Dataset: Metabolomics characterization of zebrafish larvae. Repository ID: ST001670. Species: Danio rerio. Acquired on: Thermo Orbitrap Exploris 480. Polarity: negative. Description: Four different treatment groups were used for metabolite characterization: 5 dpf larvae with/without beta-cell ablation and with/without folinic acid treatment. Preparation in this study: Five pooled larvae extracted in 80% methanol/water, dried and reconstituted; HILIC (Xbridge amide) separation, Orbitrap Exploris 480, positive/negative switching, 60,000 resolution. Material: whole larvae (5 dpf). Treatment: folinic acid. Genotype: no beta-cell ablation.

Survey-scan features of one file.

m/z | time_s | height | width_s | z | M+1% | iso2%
100.934 | 403 | 9.8e4 | 14 | - | - | -
190.081 | 403 | 9.5e4 | 6 | - | - | -
714.192 | 403 | 8.8e4 | 6 | - | - | -
188.972 | 403 | 8.7e4 | 29 | - | - | -
196.994 | 403 | 6.3e4 | 14 | - | - | -
172.958 | 403 | 2.0e5 | 11 | - | - | -
232.059 | 403 | 1.9e5 | 7 | - | - | -
174.099 | 403 | 1.8e5 | 7 | - | - | -
246.075 | 403 | 1.1e5 | 8 | - | - | -
152.060 | 403 | 9.1e4 | 5 | - | - | -
232.925 | 403 | 9.0e4 | 3 | - | - | -
417.139 | 403 | 7.6e4 | 4 | - | - | -
338.037 | 403 | 6.6e4 | 4 | - | - | -
196.048 | 403 | 6.4e4 | 7 | - | - | -
127.001 | 404 | 2.2e5 | 45 | - | - | -
96.970 | 404 | 1.9e5 | 41 | - | - | -
351.132 | 404 | 9.8e4 | 5 | - | - | -
215.067 | 404 | 9.2e4 | 5 | - | - | -
302.107 | 404 | 8.1e4 | 6 | - | - | -
103.043 | 404 | 7.3e4 | 5 | - | - | -
147.030 | 405 | 4.6e5 | 11 | 1 | 7 | -
191.020 | 405 | 4.1e5 | 12 | 1 | 9 | -
116.929 | 405 | 3.8e5 | 28 | - | - | -
227.140 | 405 | 3.1e5 | 12 | 1 | 17 | -
301.098 | 405 | 3.0e5 | 5 | - | - | -
517.205 | 405 | 2.7e5 | 4 | 1 | 26 | -
201.004 | 405 | 2.3e5 | 13 | 1 | 15 | -
260.060 | 405 | 2.2e5 | 8 | - | - | -
164.079 | 405 | 1.8e5 | 7 | - | - | -
171.066 | 405 | 1.7e5 | 9 | - | - | -
223.002 | 405 | 1.6e5 | 9 | - | - | -
242.078 | 405 | 1.6e5 | 6 | - | - | -
219.015 | 405 | 1.6e5 | 14 | - | - | -
169.081 | 405 | 1.4e5 | 11 | - | - | -
202.044 | 405 | 1.1e5 | 12 | - | - | -
163.025 | 405 | 1.0e5 | 12 | - | - | -
328.188 | 405 | 1.0e5 | 11 | - | - | -
201.077 | 405 | 7.7e4 | 7 | - | - | -
236.953 | 405 | 7.2e4 | 9 | - | - | -
314.019 | 405 | 6.8e4 | 6 | - | - | -
